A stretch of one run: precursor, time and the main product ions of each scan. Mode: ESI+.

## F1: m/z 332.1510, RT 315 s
167.086;0.55 171.082;0.59 175.087;0.31 176.082;0.66 178.065;0.51
180.099;0.36 188.142;0.53 209.060;0.33 237.115;0.29 242.120;0.36
250.158;0.57 250.175;1.00 315.166;0.51 315.195;0.37

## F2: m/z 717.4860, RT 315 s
99.060;0.02 209.052;0.02 282.121;0.02 306.110;0.02 379.185;0.01
411.122;0.01 434.022;0.01 460.131;0.03 523.880;0.02 610.998;0.02
664.867;0.02 668.311;0.02 673.293;0.02 717.493;1.00

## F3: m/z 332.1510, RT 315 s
144.089;0.49 155.116;0.41 156.898;0.36 167.089;0.59 171.117;0.37
183.098;0.36 188.147;0.36 213.108;0.40 228.179;0.64 248.124;0.51
250.965;0.42 291.177;1.00 299.167;0.38 314.166;0.38

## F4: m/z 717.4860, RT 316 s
220.112;0.02 239.244;0.01 456.196;0.01 491.040;0.01 502.273;0.03
542.814;0.02 576.803;0.02 587.333;0.01 592.035;0.02 620.271;0.02
625.285;0.01 625.935;0.02 645.196;0.02 717.496;1.00

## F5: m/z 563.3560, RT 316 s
184.075;0.55 198.070;0.52 337.110;0.77 353.087;0.52 361.218;0.72
417.211;0.58 419.223;0.97 420.110;0.50 421.194;0.48 450.776;0.62
465.187;0.53 484.775;0.72 502.193;1.00 543.338;0.45

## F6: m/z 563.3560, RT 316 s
113.111;0.81 115.092;0.97 263.056;0.65 267.983;0.62 286.150;0.87
294.167;0.70 295.124;0.73 305.066;0.89 351.167;0.76 361.206;0.76
452.550;0.76 474.332;1.00 482.282;0.89 545.310;0.65

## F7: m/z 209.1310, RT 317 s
82.016;0.09 82.064;0.19 84.958;0.25 85.969;0.09 91.054;0.14
99.951;0.10 119.091;0.10 122.957;0.26 127.026;0.21 134.040;0.10
136.087;0.09 194.094;0.10 194.103;0.19 195.105;1.00

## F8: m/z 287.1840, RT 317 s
78.036;0.28 106.028;0.41 106.034;0.33 113.107;0.29 123.056;1.00
123.066;0.19 159.025;0.44 159.091;0.22 205.128;0.36 205.141;0.43
233.075;0.41 254.113;0.22 270.197;0.47 270.223;0.18

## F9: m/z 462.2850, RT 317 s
99.991;0.39 155.113;0.38 225.178;0.38 280.218;0.46 285.246;1.00
309.066;0.39 335.160;0.47 363.149;0.49 376.292;0.38 419.258;0.56
422.115;0.61 431.813;0.42 434.248;0.56 441.994;0.46

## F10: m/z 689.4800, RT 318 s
255.130;0.61 276.076;0.41 281.212;0.39 312.121;0.34 364.215;0.42
371.168;0.35 504.364;0.41 539.280;0.43 561.871;0.31 591.391;0.74
617.852;0.45 654.808;0.36 674.416;0.34 675.872;1.00

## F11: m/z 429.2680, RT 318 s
67.061;0.04 176.111;0.05 252.197;0.11 253.203;0.05 270.208;1.00
271.203;0.06

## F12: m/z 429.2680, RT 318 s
91.057;0.06 184.993;0.04 195.064;0.04 252.188;0.05 252.199;0.05
259.152;0.04 270.209;1.00 271.214;0.13 301.114;0.08 319.191;0.05
348.090;0.04 348.175;0.05 384.112;0.04

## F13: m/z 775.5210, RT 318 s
144.064;0.03 281.149;0.02 345.991;0.02 376.186;0.03 564.833;0.02
591.723;0.03 592.628;0.02 605.066;0.04 633.840;0.02 655.679;0.02
677.710;0.03 728.373;0.02 754.899;0.03 775.524;1.00

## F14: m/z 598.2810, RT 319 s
184.074;1.00

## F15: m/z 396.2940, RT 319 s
166.129;0.27 170.120;0.12 196.173;0.37 213.197;0.24 213.208;0.19
265.226;0.13 282.159;0.13 282.261;0.22 321.124;0.18 321.143;0.42
365.138;0.17 378.313;1.00 379.308;0.16 379.324;0.23

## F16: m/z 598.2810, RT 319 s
184.073;1.00 185.074;0.04 568.906;0.08

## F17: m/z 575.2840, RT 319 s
157.097;0.59 229.116;0.34 261.137;0.53 335.204;0.44 391.126;0.52
405.772;0.36 458.532;0.42 492.749;0.41 492.908;0.37 494.390;1.00
507.907;0.45 517.177;0.59 540.860;0.37 567.414;0.36

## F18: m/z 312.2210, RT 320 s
67.054;0.05 67.063;0.05 111.080;0.04 112.084;0.10 133.101;0.08
159.114;0.06 182.067;0.05 194.156;1.00 195.160;0.16 212.166;0.33
220.193;0.07 225.087;0.04 231.119;0.05 267.159;0.04

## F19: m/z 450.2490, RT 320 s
80.054;0.26 89.056;0.23 89.062;0.75 114.098;0.52 133.081;0.18
133.089;1.00 155.145;0.43 162.115;0.23 249.110;0.47 322.724;0.19
322.737;0.26 336.268;0.27 346.157;0.27 436.343;0.24

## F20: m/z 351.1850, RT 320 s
135.076;0.46 159.127;0.38 201.152;0.55 209.127;0.52 215.243;0.39
220.181;0.86 221.103;1.00 238.048;0.40 269.095;0.47 275.169;0.49
293.187;0.72 294.191;0.48 308.222;0.38 333.210;0.45

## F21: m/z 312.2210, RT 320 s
115.059;0.06 117.071;0.07 126.138;0.06 127.048;0.11 130.022;0.06
159.122;0.15 166.158;0.07 174.127;0.06 176.149;0.07 194.152;1.00
194.162;0.34 207.007;0.05 212.164;0.41 231.117;0.08

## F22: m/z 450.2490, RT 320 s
89.060;1.00 102.069;0.59 105.039;0.65 114.088;0.61 136.070;0.28
153.093;0.38 174.061;0.37 213.202;0.45 232.118;0.60 245.284;0.30
269.059;0.35 314.141;0.29 379.270;0.70 387.788;0.32

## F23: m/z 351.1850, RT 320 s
112.117;0.64 114.096;0.39 142.020;0.33 147.090;0.51 151.079;0.44
163.075;0.47 203.937;1.00 250.092;0.45 252.919;0.83 263.134;0.46
275.156;0.44 276.185;0.38 333.216;0.72 351.180;0.85

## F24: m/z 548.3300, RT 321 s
121.086;0.51 158.033;0.57 274.156;0.75 309.155;1.00 357.795;0.60
374.003;0.55 401.251;0.60 402.267;0.81 418.115;0.53 448.944;0.79
462.813;0.55 489.756;0.51 510.383;0.94 530.226;0.70

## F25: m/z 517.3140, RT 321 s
222.106;0.47 289.152;0.49 317.230;0.75 328.671;0.71 348.213;0.49
348.801;0.51 349.903;0.55 371.097;0.53 393.742;0.55 400.890;0.49
453.334;0.75 487.329;0.49 488.354;0.49 496.998;1.00

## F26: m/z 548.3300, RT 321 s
347.070;0.36 360.986;0.43 361.275;0.33 409.247;0.38 411.290;0.33
423.207;0.36 426.803;0.37 442.169;0.73 465.265;0.34 467.088;0.52
472.717;0.46 485.354;1.00 504.270;0.77 521.271;0.35

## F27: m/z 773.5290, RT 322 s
105.068;0.50 412.679;0.44 507.540;0.57 547.153;0.46 597.160;0.54
602.319;0.44 642.646;0.44 645.840;1.00 671.932;0.46 713.063;0.50
764.714;0.44 764.939;0.44 765.213;0.44 765.310;0.48

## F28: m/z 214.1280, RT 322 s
93.994;0.19 131.932;0.11 155.075;0.07 163.044;0.05 170.097;0.14
171.100;0.37 171.106;1.00 184.113;0.14 184.124;0.10 185.125;0.15
198.128;0.07 199.128;0.06 199.141;0.11

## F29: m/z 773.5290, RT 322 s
452.778;0.02 473.127;0.02 498.273;0.03 535.552;0.02 552.657;0.02
577.805;0.03 584.115;0.02 626.337;0.02 705.205;0.03 709.369;0.02
724.860;0.03 733.941;0.02 771.698;0.02 773.530;1.00

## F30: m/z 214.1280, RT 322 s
108.962;0.07 133.064;0.09 153.134;0.09 154.086;0.07 158.098;0.07
171.107;1.00 171.117;0.23 173.095;0.07 184.112;0.48 184.121;0.34
185.117;0.28 185.129;0.13 199.127;0.06 199.139;0.14

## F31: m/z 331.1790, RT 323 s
80.061;0.63 110.117;0.74 114.095;0.57 127.078;0.61 149.031;0.82
188.110;0.57 189.141;0.61 213.211;0.59 239.187;0.71 249.124;0.65
249.160;0.73 250.090;0.71 291.160;0.74 313.233;1.00

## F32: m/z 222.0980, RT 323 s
91.057;0.08 93.067;0.11 98.942;0.07 123.051;0.07 131.086;0.08
135.098;0.06 139.059;0.10 140.967;0.08 155.087;0.09 193.090;0.15
206.100;0.14 207.102;1.00 207.114;0.65 208.113;0.16

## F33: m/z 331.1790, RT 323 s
112.991;0.44 114.090;0.41 129.079;0.37 137.055;0.42 182.794;1.00
194.051;0.88 197.165;0.42 201.887;0.92 203.956;0.37 211.103;0.42
280.198;0.39 291.166;0.61 313.116;0.78 313.237;0.56

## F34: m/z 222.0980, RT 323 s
55.934;0.04 77.043;0.05 95.025;0.05 97.042;0.07 122.949;0.08
131.089;0.05 135.044;0.07 149.062;0.09 179.090;0.06 193.089;0.18
204.173;0.06 207.105;1.00 208.105;0.11 208.114;0.09

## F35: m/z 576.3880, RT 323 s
114.094;0.76 303.222;0.67 310.216;0.61 406.263;0.80 423.103;0.61
433.071;0.52 439.249;0.54 467.291;0.46 494.370;0.50 529.703;0.56
536.137;0.83 554.382;0.63 555.629;0.57 560.115;1.00

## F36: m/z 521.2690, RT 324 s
198.155;0.71 220.189;0.79 223.103;0.77 228.178;0.41 233.121;0.82
235.130;0.42 251.138;0.42 272.963;0.47 344.173;0.38 346.245;0.45
384.055;0.39 395.429;0.42 439.702;0.41 499.313;1.00

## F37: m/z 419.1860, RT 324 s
121.103;0.67 143.119;0.67 170.100;0.64 253.152;0.67 259.133;0.54
303.216;0.85 320.097;0.59 361.156;0.79 376.305;0.54 383.136;1.00
401.194;0.72 401.253;0.54 401.291;0.63 415.166;0.56

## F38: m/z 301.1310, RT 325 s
164.115;0.25 165.108;0.15 177.992;0.13 197.118;0.31 202.135;0.28
203.172;0.21 228.134;0.17 241.068;0.24 255.147;0.20 255.161;1.00
256.162;0.17 261.162;0.23 284.133;0.12 284.253;0.13

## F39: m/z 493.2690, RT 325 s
133.089;0.64 192.061;0.30 205.029;0.33 239.152;0.74 256.011;0.76
286.143;0.46 339.188;0.79 372.171;0.45 406.185;0.36 423.728;0.33
442.704;0.44 453.116;1.00 461.139;0.34 471.269;0.45

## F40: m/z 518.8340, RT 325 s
245.154;0.61 311.061;0.55 329.146;0.75 353.130;0.75 361.181;0.75
382.161;0.73 417.903;0.63 441.064;0.63 462.328;0.57 470.307;0.65
473.062;0.65 483.340;0.69 502.277;0.65 503.847;1.00

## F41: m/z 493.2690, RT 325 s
138.140;0.82 171.045;0.95 178.121;0.95 212.128;0.93 219.152;0.80
240.205;0.91 265.042;0.91 271.150;0.76 349.147;1.00 357.950;0.89
411.281;0.84 414.393;0.93 471.255;0.82 477.992;0.76

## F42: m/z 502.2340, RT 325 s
114.096;0.82 127.122;0.45 136.066;0.52 161.038;0.47 181.131;0.45
192.151;0.58 227.176;0.65 241.162;0.47 377.266;0.68 378.209;0.48
401.855;0.68 443.203;0.60 484.325;0.97 487.657;1.00

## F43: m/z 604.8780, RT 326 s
111.026;0.47 127.036;0.41 225.079;0.47 372.169;0.53 395.284;0.73
425.298;0.51 462.219;0.51 462.299;0.43 464.837;1.00 468.655;0.55
488.202;0.43 537.106;0.45 578.213;0.47 590.401;0.47

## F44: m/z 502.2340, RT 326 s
71.056;0.63 132.961;0.68 133.089;0.63 155.012;0.73 184.149;0.71
247.228;0.66 293.684;1.00 321.157;0.66 380.999;0.95 439.253;0.71
443.169;0.68 457.199;0.68 484.253;0.78 485.306;0.63

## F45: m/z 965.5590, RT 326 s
327.391;0.01 650.200;0.01 666.896;0.01 678.440;0.01 687.627;0.02
705.038;0.02 778.732;0.03 860.581;0.02 925.189;0.02 928.924;0.01
936.335;0.01 947.399;0.01 953.551;0.01 965.551;1.00

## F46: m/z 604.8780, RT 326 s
133.086;0.44 170.088;0.28 202.148;0.33 205.074;0.56 283.234;0.28
334.274;0.35 518.863;1.00 523.391;0.31 540.884;0.61 542.369;0.38
566.756;0.70 569.096;0.64 589.806;0.30 595.736;0.38

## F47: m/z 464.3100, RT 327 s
100.120;0.22 114.091;0.12 172.128;0.04 174.084;0.06 242.145;0.04
266.209;0.04 268.214;0.14 281.199;0.04 326.294;0.06 355.218;0.05
362.754;0.07 410.147;0.06 455.230;0.04 464.312;1.00

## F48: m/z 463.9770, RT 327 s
114.090;1.00 114.098;0.58 148.126;0.67 182.089;0.45 196.165;0.47
220.186;0.56 268.221;0.65 275.202;0.48 306.175;0.68 309.255;0.47
326.284;0.83 343.173;0.62 362.907;0.71 435.336;0.52

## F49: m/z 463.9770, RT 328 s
114.092;1.00 136.065;0.53 153.097;0.46 206.084;0.44 212.170;0.72
269.228;0.56 276.732;0.58 291.215;0.43 309.262;0.58 324.761;0.81
326.278;0.51 358.287;0.73 365.053;0.47 388.809;0.59

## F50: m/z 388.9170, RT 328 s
114.085;0.28 114.092;0.25 114.100;1.00 165.084;0.26 199.183;0.40
224.078;0.39 224.969;0.36 256.141;0.51 259.031;0.31 264.099;0.31
329.172;0.31 336.098;0.30 349.094;0.34 372.226;0.28

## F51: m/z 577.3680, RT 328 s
190.122;0.23 326.219;1.00 354.148;0.61 384.137;0.24 386.998;0.26
426.141;0.23 431.239;0.27 439.376;0.51 458.188;0.27 532.862;0.44
536.140;0.35 545.400;0.24 547.261;0.26 572.089;0.24

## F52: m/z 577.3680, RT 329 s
130.052;0.36 193.999;0.81 241.149;0.34 294.170;0.40 307.169;0.38
333.272;0.40 350.211;0.34 362.132;0.37 436.149;0.60 468.003;1.00
523.829;0.36 537.096;0.34 558.313;0.79 570.838;0.36

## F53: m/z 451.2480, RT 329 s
152.075;0.20 192.113;0.22 202.113;0.20 221.167;0.16 267.164;0.22
279.052;0.40 294.088;0.22 323.232;0.22 326.114;0.29 340.163;0.24
379.039;0.24 385.181;0.18 434.252;0.24 451.255;1.00

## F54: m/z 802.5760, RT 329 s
290.184;0.06 364.128;0.04 394.677;0.04 405.203;0.04 469.129;0.04
484.170;0.04 549.053;0.05 604.707;0.04 718.646;0.05 757.260;0.04
772.650;0.05 781.750;0.07 788.387;0.07 802.577;1.00

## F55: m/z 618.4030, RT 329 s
99.081;0.14 176.103;0.18 366.214;0.18 411.422;0.15 496.249;0.15
512.730;0.19 531.355;0.29 532.988;0.21 555.408;0.28 597.410;0.18
607.952;0.23 609.316;0.18 610.370;0.15 618.403;1.00

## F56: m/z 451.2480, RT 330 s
145.067;0.18 180.146;0.23 195.119;0.26 239.047;0.20 289.141;0.26
295.766;0.20 323.236;1.00 351.258;0.20 351.780;0.65 368.233;0.20
379.913;0.18 387.763;0.22 392.129;0.23 399.697;0.19

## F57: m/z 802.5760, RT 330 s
281.137;0.07 506.967;0.05 530.148;0.06 574.662;0.05 616.384;0.07
648.391;0.04 696.784;0.05 697.845;0.06 709.345;0.06 731.853;0.08
771.888;0.05 782.958;0.05 794.873;0.04 802.580;1.00

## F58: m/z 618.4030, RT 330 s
199.102;0.19 393.202;0.23 412.275;0.17 415.104;0.22 430.680;0.23
443.138;0.27 444.211;0.34 453.658;0.16 527.362;0.17 569.103;0.31
583.369;0.19 595.000;1.00 598.361;0.19 601.172;0.17

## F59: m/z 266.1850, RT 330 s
91.055;0.10 124.108;0.21 126.124;0.07 133.915;0.08 135.122;0.11
139.010;0.12 141.139;1.00 145.098;0.10 149.047;0.10 152.146;0.11
184.147;0.53 224.229;0.08 248.145;0.19 266.188;0.15

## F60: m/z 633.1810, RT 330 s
177.118;0.58 222.122;0.58 271.056;0.51 393.037;1.00 415.206;0.46
437.228;0.46 446.129;0.95 462.205;0.46 472.079;0.46 518.155;0.51
560.417;0.49 561.032;0.75 618.302;0.49 624.903;0.95

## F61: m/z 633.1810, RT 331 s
95.087;0.82 210.159;0.73 359.146;0.71 425.285;0.67 445.499;0.61
448.708;1.00 449.399;0.80 481.910;0.51 527.271;0.57 556.359;0.57
556.385;0.88 556.638;0.55 572.268;0.80 603.186;0.73

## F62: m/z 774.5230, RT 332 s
225.978;0.01 365.179;0.01 458.271;0.01 572.739;0.02 596.936;0.02
616.470;0.02 625.883;0.02 673.469;0.01 710.525;0.02 715.362;0.02
733.848;0.02 745.771;0.03 757.828;0.02 774.528;1.00

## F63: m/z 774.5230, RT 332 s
169.140;0.01 237.047;0.01 344.167;0.01 360.710;0.01 378.844;0.01
523.079;0.01 591.184;0.01 608.240;0.01 616.073;0.01 623.299;0.01
703.256;0.02 757.658;0.01 760.731;0.01 774.529;1.00

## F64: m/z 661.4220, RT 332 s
172.078;0.67 248.129;0.40 302.732;0.48 324.256;0.41 346.014;0.54
406.263;0.44 410.205;0.52 453.054;0.76 459.063;0.46 471.279;0.41
500.134;0.46 620.936;1.00 627.290;0.46 627.402;0.68

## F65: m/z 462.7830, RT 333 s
112.958;0.26 114.096;0.30 235.107;0.33 279.148;0.46 334.223;0.33
344.797;0.40 399.286;0.35 402.187;0.25 402.254;0.28 405.230;1.00
427.264;0.25 445.263;0.80 445.301;0.31 456.095;0.39

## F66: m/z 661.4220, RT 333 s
117.062;0.50 128.085;0.51 259.085;0.47 275.145;0.53 339.128;0.81
373.743;0.50 388.213;0.43 406.194;0.46 469.236;0.47 477.841;0.43
518.858;1.00 564.271;0.41 589.903;0.41 651.942;0.71

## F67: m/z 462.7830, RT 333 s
142.949;0.62 171.126;0.39 181.059;0.58 209.055;0.42 211.182;0.39
224.131;0.44 251.065;0.48 266.122;1.00 274.177;0.41 372.183;0.50
384.195;0.85 400.044;0.48 446.231;0.91 462.787;0.58

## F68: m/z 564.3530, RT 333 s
114.088;0.04 156.147;0.08 312.178;0.11 323.236;0.04 336.223;0.04
354.241;0.08 359.116;0.04 395.134;0.04 437.266;0.06 441.792;0.07
475.355;0.04 500.271;0.07 514.850;0.11 564.357;1.00

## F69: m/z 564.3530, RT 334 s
227.177;0.05 351.252;0.05 364.270;0.05 379.292;0.05 492.368;0.14
492.855;0.06 492.872;0.10 493.371;0.05 499.376;0.05 500.887;0.12
507.308;0.06 520.703;0.05 548.719;0.13 564.360;1.00

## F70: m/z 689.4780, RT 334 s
142.064;0.74 281.112;0.56 297.179;0.72 324.164;0.59 413.212;0.81
417.044;1.00 424.133;0.96 428.326;0.54 474.414;0.50 637.251;0.57
645.105;0.50 647.326;0.80 648.718;0.61 663.632;0.65

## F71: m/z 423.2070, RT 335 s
165.035;0.90 171.147;0.48 223.126;0.61 263.130;0.38 263.183;0.43
303.154;0.48 309.124;0.38 313.173;0.45 343.195;0.50 361.207;0.49
388.218;0.60 395.261;0.49 406.235;0.54 423.206;1.00

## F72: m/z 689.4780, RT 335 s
130.046;0.68 132.061;0.62 187.130;0.72 267.146;0.62 294.148;0.64
310.015;0.62 320.728;0.85 384.703;0.91 564.661;0.96 568.422;0.79
586.282;0.64 603.089;0.85 604.718;0.81 630.986;1.00

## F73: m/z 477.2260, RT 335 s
115.103;0.44 133.089;0.67 213.206;0.53 224.134;0.44 229.028;0.48
250.967;0.59 289.123;0.52 406.299;0.50 419.105;0.50 425.958;1.00
433.265;0.56 459.219;0.65 459.250;0.62 460.115;0.69

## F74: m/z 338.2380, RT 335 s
105.070;0.11 148.130;0.24 164.142;0.12 165.122;0.21 206.157;0.12
208.095;0.13 222.185;1.00 222.198;0.17 226.190;0.15 240.190;0.18
240.199;0.11 255.954;0.16 257.225;0.13 320.261;0.41

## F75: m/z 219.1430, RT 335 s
77.037;0.20 91.057;0.16 108.059;0.15 115.057;0.25 121.103;0.28
128.068;0.19 133.100;0.38 136.930;0.21 161.132;0.37 175.149;0.22
202.123;0.23 203.144;1.00 204.081;0.20 204.148;0.22

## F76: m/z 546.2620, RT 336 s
130.039;0.32 130.047;0.29 174.031;0.78 265.114;0.22 282.196;0.28
312.758;0.22 325.265;0.46 396.276;0.56 410.730;0.32 419.215;0.38
450.989;0.22 513.267;0.25 516.800;1.00 528.315;0.28

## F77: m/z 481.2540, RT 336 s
139.084;1.00 312.047;0.36 325.154;0.54 359.772;0.31 366.211;0.31
368.228;0.28 369.075;0.30 405.245;0.55 423.211;0.31 423.794;0.29
425.723;0.26 437.113;0.26 463.274;1.00 464.277;0.73

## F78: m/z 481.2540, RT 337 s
86.099;0.39 114.095;0.27 140.080;0.23 207.042;1.00 210.158;0.31
329.206;0.23 333.186;0.25 341.189;0.34 353.234;0.24 373.136;0.49
395.050;0.23 423.240;0.26 451.798;0.30 468.303;0.24

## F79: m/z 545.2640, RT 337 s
316.201;0.43 396.203;0.34 410.342;0.45 418.288;0.57 430.323;0.54
443.911;0.53 450.325;0.51 466.267;0.37 473.851;0.37 514.368;1.00
516.291;0.47 521.470;0.39 527.328;0.34 529.270;0.42

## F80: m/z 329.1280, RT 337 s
79.060;0.12 130.926;0.07 157.083;0.12 168.996;0.07 190.148;0.07
212.097;0.09 229.103;1.00 229.117;0.39 247.150;0.08 269.136;0.07
270.213;0.07 271.123;0.09 289.143;0.10 313.233;0.07

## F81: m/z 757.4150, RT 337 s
253.155;0.02 341.136;0.02 447.692;0.02 456.211;0.02 500.815;0.04
516.236;0.02 575.413;0.02 608.340;0.04 610.958;0.02 629.306;0.02
639.090;0.03 742.726;0.02 751.710;0.03 757.420;1.00

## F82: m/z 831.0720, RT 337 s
231.100;0.03 366.016;0.02 394.174;0.02 479.183;0.03 518.250;0.02
618.248;0.02 651.208;0.02 667.164;0.03 799.222;0.02 813.270;0.02
814.323;0.03 816.138;0.02 816.279;0.02 831.073;1.00

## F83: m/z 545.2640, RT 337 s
77.044;0.40 114.088;0.75 190.098;0.47 190.157;0.37 208.171;0.37
257.038;0.47 265.161;0.48 313.144;0.78 365.147;0.47 375.152;0.37
400.798;0.58 446.825;0.38 449.319;0.41 545.259;1.00

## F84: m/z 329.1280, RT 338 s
85.030;0.05 114.085;0.09 123.040;0.08 164.080;0.05 166.072;0.05
201.096;0.06 229.105;1.00 240.101;0.06 256.185;0.06 267.135;0.07
283.102;0.05 311.215;0.09 312.229;0.06 313.193;0.07

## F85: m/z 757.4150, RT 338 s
242.160;0.07 567.255;0.02 581.388;0.02 583.268;0.03 634.074;0.02
648.191;0.02 671.184;0.03 678.273;0.03 687.952;0.03 726.897;0.03
731.013;0.07 735.784;0.03 741.301;0.07 757.418;1.00

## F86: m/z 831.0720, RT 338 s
154.105;0.02 423.103;0.02 431.148;0.02 462.205;0.02 606.092;0.02
617.743;0.02 708.834;0.02 739.535;0.05 747.718;0.03 771.507;0.02
806.310;0.02 812.543;0.03 822.429;0.03 831.071;1.00

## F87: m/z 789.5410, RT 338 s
289.116;0.02 335.083;0.02 357.199;0.03 470.046;0.02 547.230;0.02
579.241;0.03 583.139;0.02 614.221;0.04 618.088;0.02 634.570;0.02
680.341;0.02 743.979;0.02 745.408;0.02 789.540;1.00

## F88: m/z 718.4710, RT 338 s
118.094;0.06 175.028;0.05 189.060;0.05 258.134;0.09 452.689;0.07
580.418;0.09 595.821;0.07 609.261;0.05 632.302;0.05 633.396;0.05
645.863;0.06 660.254;0.07 690.501;0.06 718.479;1.00

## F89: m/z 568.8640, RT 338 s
208.135;0.18 229.103;0.29 317.991;0.15 414.334;0.14 426.477;0.16
487.160;0.19 511.800;0.18 511.866;0.19 517.323;0.16 523.241;0.27
524.381;0.15 560.350;0.31 560.642;0.15 568.871;1.00

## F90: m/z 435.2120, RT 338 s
114.092;1.00 139.102;0.60 198.030;0.77 244.135;0.63 257.131;0.65
267.135;0.81 279.086;0.91 291.169;0.77 307.142;0.95 390.823;0.67
391.243;0.81 399.086;0.67 416.154;0.91 418.186;0.98

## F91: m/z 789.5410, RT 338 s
225.120;0.02 359.842;0.02 369.210;0.02 431.209;0.02 483.793;0.02
596.195;0.02 645.250;0.02 651.062;0.02 652.360;0.03 681.323;0.05
709.866;0.02 725.215;0.02 751.897;0.02 789.545;1.00

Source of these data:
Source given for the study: cover crops
Preparation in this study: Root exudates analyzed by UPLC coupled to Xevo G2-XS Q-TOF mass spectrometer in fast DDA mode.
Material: root exudate
Title: CoverCrop RootExudates LCMS/MS DDA
